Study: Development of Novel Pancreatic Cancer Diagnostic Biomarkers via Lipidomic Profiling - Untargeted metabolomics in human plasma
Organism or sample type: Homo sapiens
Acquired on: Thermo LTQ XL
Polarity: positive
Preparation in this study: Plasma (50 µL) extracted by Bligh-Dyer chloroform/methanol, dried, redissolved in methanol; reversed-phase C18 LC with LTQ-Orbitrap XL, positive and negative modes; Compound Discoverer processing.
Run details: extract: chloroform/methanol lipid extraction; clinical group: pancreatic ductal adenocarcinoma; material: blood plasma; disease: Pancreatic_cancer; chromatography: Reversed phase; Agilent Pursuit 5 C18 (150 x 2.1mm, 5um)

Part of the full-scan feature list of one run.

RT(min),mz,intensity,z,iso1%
10.70,259.282,1.0e6,-,-
10.96,413.265,4.1e5,-,-
11.02,413.265,4.1e5,-,-
11.15,199.168,3.7e5,-,-
11.42,209.051,8.0e5,-,-
11.45,413.265,3.5e5,-,-
11.51,83.046,5.3e5,-,-
11.71,199.169,3.9e5,-,-
11.85,185.092,4.4e5,-,-
11.90,413.265,4.1e5,-,-
12.15,413.265,3.5e5,-,-
12.25,122.125,4.2e5,-,-
12.66,367.335,8.9e5,-,-
12.68,369.350,3.8e5,-,-
12.83,135.101,3.0e5,-,-
12.88,260.192,3.0e5,-,-
12.98,83.046,3.9e5,-,-
12.99,413.265,3.2e5,-,-
13.08,325.309,2.8e5,-,-
13.16,304.247,3.3e5,-,-
13.19,83.046,3.9e5,-,-
13.30,83.046,3.8e5,-,-
13.41,199.169,4.3e5,-,-
13.42,533.524,1.4e6,1,32
13.47,287.221,4.0e5,-,-
13.56,135.101,3.2e5,-,-
13.64,260.193,3.2e5,-,-
13.72,304.247,3.3e5,-,-
13.76,135.101,3.2e5,-,-
13.82,325.309,3.4e5,-,-
14.04,325.309,2.9e5,-,-
14.19,304.247,3.5e5,-,-
14.32,304.247,3.2e5,-,-
14.34,135.101,3.2e5,-,-
14.55,304.247,3.2e5,-,-
14.59,122.125,4.7e5,-,-
14.65,304.247,3.3e5,-,-
14.66,413.265,4.6e5,-,-
14.67,391.283,7.6e5,-,-
14.97,304.247,3.3e5,-,-
15.06,304.248,3.1e5,-,-
15.25,260.193,2.8e5,-,-
15.40,143.045,2.7e5,-,-
15.50,260.193,2.5e5,-,-
15.53,369.350,6.6e5,-,-
16.08,304.247,3.7e5,-,-
16.32,309.203,7.7e5,-,-
16.32,413.265,5.3e5,-,-
16.54,122.125,3.8e5,-,-
16.63,304.247,3.2e5,-,-
16.78,304.247,3.1e5,-,-
16.87,185.092,4.6e5,-,-
16.87,143.045,3.2e5,-,-
17.22,302.143,1.7e6,-,-
17.23,281.171,2.0e6,-,-
17.27,301.140,1.0e7,-,-
17.27,195.035,5.9e5,-,-
17.33,466.533,1.4e6,-,-
17.43,104.115,7.8e5,-,-
17.52,226.951,2.6e6,-,-
17.52,90.976,2.0e6,-,-
17.54,83.046,3.6e6,-,-
17.54,158.963,2.4e6,-,-
17.54,157.083,1.2e6,-,-
17.66,259.024,2.7e6,-,-
17.67,189.097,3.3e7,1,10
17.67,205.074,2.8e7,1,7
17.67,145.017,2.3e7,-,-
17.67,129.039,7.3e6,-,-
17.67,161.065,6.7e6,-,-
17.67,191.022,4.2e6,-,-
17.67,177.043,2.8e6,-,-
17.67,274.974,1.6e6,-,-
17.67,303.077,1.4e6,-,-
17.67,147.050,1.3e6,-,-
17.77,83.046,7.9e5,-,-
17.80,121.122,3.6e7,-,-
18.03,62.068,5.9e5,-,-
18.04,199.168,5.1e5,-,-
18.05,121.122,4.0e7,-,-
18.12,121.122,4.6e7,-,-
18.13,62.068,5.7e5,-,-
18.21,121.122,4.9e7,-,-
18.21,316.308,9.4e5,-,-
18.40,199.168,5.5e5,-,-
18.40,62.068,5.4e5,-,-
18.51,62.068,5.3e5,-,-
18.54,260.193,5.2e5,-,-
18.82,199.168,5.5e5,-,-
18.93,83.046,7.2e5,-,-
19.09,83.046,6.0e5,-,-
19.25,83.046,6.2e5,-,-
19.65,121.122,4.6e7,-,-
